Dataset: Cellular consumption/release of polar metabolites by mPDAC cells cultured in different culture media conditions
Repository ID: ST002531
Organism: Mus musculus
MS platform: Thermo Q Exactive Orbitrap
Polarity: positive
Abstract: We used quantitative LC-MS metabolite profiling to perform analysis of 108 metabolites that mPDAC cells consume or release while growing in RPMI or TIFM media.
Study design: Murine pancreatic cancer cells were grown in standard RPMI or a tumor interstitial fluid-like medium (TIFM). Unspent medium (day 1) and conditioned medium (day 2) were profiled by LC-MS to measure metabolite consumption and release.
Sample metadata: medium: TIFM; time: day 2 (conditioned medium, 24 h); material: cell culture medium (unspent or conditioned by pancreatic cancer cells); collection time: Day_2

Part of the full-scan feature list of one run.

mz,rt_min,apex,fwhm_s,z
186.088,6.98,2.7e7,21,1
104.071,7.14,1.1e7,25,-
112.051,7.16,4.1e6,6,-
130.050,7.20,6.7e6,23,1
135.067,7.20,2.9e6,21,-
487.180,7.22,2.4e6,12,1
244.093,7.24,4.3e7,15,1
112.051,7.24,5.3e6,8,1
266.076,7.24,1.1e6,15,1
165.097,7.32,1.2e7,14,-
147.086,7.34,4.7e6,13,-
104.071,7.40,1.3e7,12,-
189.088,7.40,8.5e6,10,1
211.070,7.40,3.6e6,10,1
139.051,7.46,6.1e6,8,1
190.108,7.46,5.7e6,35,-
152.057,7.46,2.3e6,16,-
130.087,7.52,2.5e7,5,-
163.081,7.54,2.6e6,11,-
261.091,7.58,1.2e6,12,1
265.159,7.60,6.4e6,12,-
263.153,7.62,1.3e6,12,-
130.087,7.64,5.5e7,12,1
118.082,7.64,1.1e6,8,-
171.113,7.66,7.1e6,160,-
136.107,7.66,1.6e6,13,-
118.087,7.68,1.7e8,14,1
212.096,7.68,3.4e7,51,1
123.103,7.68,5.2e6,12,-
72.081,7.70,7.9e6,8,1
159.113,7.70,3.1e6,12,1
194.085,7.70,1.5e6,16,1
251.119,7.74,5.6e6,11,-
246.109,7.86,8.7e6,14,1
116.066,7.90,1.9e6,14,-
70.065,7.92,8.5e6,5,-
183.116,7.96,9.1e6,14,-
116.059,7.96,1.7e6,6,-
74.079,7.98,4.3e6,7,-
116.083,7.98,2.3e6,9,-
116.071,8.02,6.9e8,13,1
121.088,8.02,3.0e8,13,1
117.074,8.02,4.0e7,14,1
120.084,8.02,8.6e6,13,-
231.135,8.02,6.5e6,11,1
157.098,8.02,4.9e6,15,1
70.065,8.04,1.4e7,11,1
236.151,8.04,4.9e6,11,1
241.168,8.04,1.1e6,8,-
121.091,8.06,1.9e6,13,-
327.159,8.06,1.7e6,13,1
198.090,8.06,1.2e6,13,1
116.078,8.06,1.1e6,13,-
122.082,8.08,1.0e7,17,1
116.075,8.08,5.6e6,11,1
116.077,8.08,1.6e6,13,-
189.124,8.13,5.9e6,13,1
438.228,8.13,1.6e6,9,-
197.151,8.13,1.4e6,13,-
323.164,8.15,2.8e6,12,-
510.218,8.15,2.3e6,9,-
339.195,8.15,2.1e6,12,-
361.120,8.15,1.2e6,9,-
345.146,8.17,2.3e7,11,1
340.191,8.17,9.8e6,11,1
344.151,8.17,5.3e6,11,-
509.222,8.17,1.4e6,9,-
504.239,8.17,1.2e6,9,1
179.072,8.17,1.1e6,14,-
105.043,8.19,2.8e6,18,-
155.093,8.19,1.4e6,19,-
180.075,8.21,3.9e7,13,1
165.055,8.21,4.6e6,14,1
158.093,8.21,1.9e6,13,-
175.120,8.21,1.2e6,13,-
182.082,8.23,4.4e7,14,1
136.076,8.23,4.7e6,14,1
234.078,8.23,4.1e6,18,-
221.102,8.23,2.2e6,13,-
284.049,8.23,2.1e6,18,-
279.094,8.23,1.9e6,19,-
162.096,8.41,1.2e6,20,-
163.110,8.45,4.1e6,13,-
162.113,8.47,1.3e9,13,1
104.071,8.51,1.8e7,8,-
162.093,8.51,3.9e6,7,-
162.134,8.51,3.8e6,8,-
162.124,8.51,2.3e6,12,-
162.087,8.51,1.6e6,7,-
162.120,8.53,8.6e6,13,-
162.128,8.53,1.8e6,14,-
162.100,8.55,1.1e6,13,-
144.102,8.57,8.2e6,13,1
385.130,8.59,1.5e6,14,1
194.118,8.61,1.5e6,162,-
399.177,8.65,1.2e6,13,-
171.071,8.69,2.1e7,13,-
104.071,8.71,2.2e7,14,1
166.054,8.71,1.1e7,12,1
246.109,8.77,2.2e7,16,1
104.071,8.77,1.9e7,13,1
106.087,8.77,4.1e6,17,1
204.099,8.81,5.5e6,14,1
235.121,8.83,1.8e6,12,-
90.055,8.97,4.4e6,12,1
338.343,8.99,1.6e6,38,-
258.111,9.05,4.5e6,13,1
713.068,9.15,2.0e6,13,1
711.071,9.15,1.6e6,13,1
122.073,9.22,1.7e7,8,-
180.108,9.24,2.5e6,18,-
137.083,9.26,1.7e7,8,-
214.092,9.26,1.2e6,27,-
148.118,9.28,2.4e7,11,-
104.071,9.28,8.4e6,12,-
130.108,9.28,4.3e6,7,-
190.108,9.28,2.4e6,14,1
102.055,9.32,3.5e6,11,-
74.060,9.32,2.0e6,9,-
120.066,9.34,9.8e7,11,1
162.097,9.34,6.4e7,9,-
124.071,9.34,6.6e6,22,-
124.079,9.34,6.0e6,11,-
110.072,9.34,2.4e6,8,-
161.094,9.34,2.2e6,11,-
157.074,9.34,2.2e6,9,-
178.059,9.34,1.6e6,11,-
88.076,9.34,1.4e6,22,-
115.088,9.34,1.2e6,8,-
156.077,9.36,2.5e8,11,1
336.088,9.36,2.1e6,8,-
86.097,9.40,2.0e6,18,-
258.097,9.42,1.6e6,6,-
284.107,9.44,4.5e6,17,-
280.093,9.44,4.3e6,15,-
72.056,9.44,3.6e6,6,-
362.085,9.46,5.5e6,14,-
87.079,9.46,4.8e6,7,-
132.054,9.48,5.3e6,12,-
424.028,9.48,3.6e6,9,-
132.115,9.48,3.6e6,17,-
865.310,9.48,2.5e6,9,-
116.016,9.48,1.5e6,17,-
301.951,9.48,1.4e6,17,-
361.088,9.48,1.3e6,9,-
74.852,9.48,1.3e6,8,-
258.111,9.50,2.5e8,17,1
132.069,9.50,1.2e7,21,-
266.138,9.50,7.7e6,17,-
389.180,9.50,7.2e6,9,-
662.496,9.50,1.9e6,17,-
411.560,9.50,1.7e6,14,-
586.862,9.50,1.6e6,20,-
329.141,9.50,1.6e6,18,-
119.962,9.50,1.5e6,20,-
104.427,9.50,1.3e6,21,-
108.151,9.50,1.3e6,11,-
82.647,9.50,1.1e6,17,-
132.072,9.52,5.5e7,18,-
132.090,9.52,1.5e7,9,-
134.077,9.52,3.7e6,20,-
159.440,9.52,2.7e6,18,-
668.313,9.52,2.0e6,15,-
216.327,9.52,1.8e6,17,-
97.533,9.52,1.6e6,18,-
85.226,9.52,1.4e6,12,-
102.889,9.52,1.3e6,12,-
98.849,9.52,1.3e6,20,-
93.455,9.52,1.2e6,19,-
81.562,9.52,1.1e6,21,-
117.451,9.52,1.0e6,9,-
132.061,9.54,1.1e7,9,-
132.068,9.54,7.8e6,18,-
132.088,9.54,7.8e6,15,-
72.056,9.54,5.2e6,8,-
753.788,9.54,2.2e6,17,-
92.482,9.54,2.1e6,18,-
256.782,9.54,1.7e6,19,-
245.197,9.54,1.7e6,9,-
106.000,9.54,1.4e6,12,-
205.905,9.54,1.4e6,12,-
88.810,9.54,1.4e6,20,-
109.253,9.54,1.4e6,13,-
94.785,9.54,1.3e6,21,-
90.042,9.54,1.3e6,12,-
98.846,9.54,1.0e6,17,-
263.147,9.56,1.0e8,12,1
124.071,9.56,2.6e6,8,-
159.557,9.56,2.5e6,19,-
128.710,9.56,2.2e6,18,-
271.363,9.56,1.8e6,9,-
221.041,9.56,1.8e6,18,-
85.216,9.56,1.8e6,5,-
250.890,9.56,1.8e6,22,-
168.776,9.56,1.8e6,21,-
668.254,9.56,1.7e6,13,-
162.562,9.56,1.7e6,19,-
638.337,9.56,1.6e6,13,-
360.175,9.56,1.5e6,20,-
197.556,9.56,1.5e6,20,-
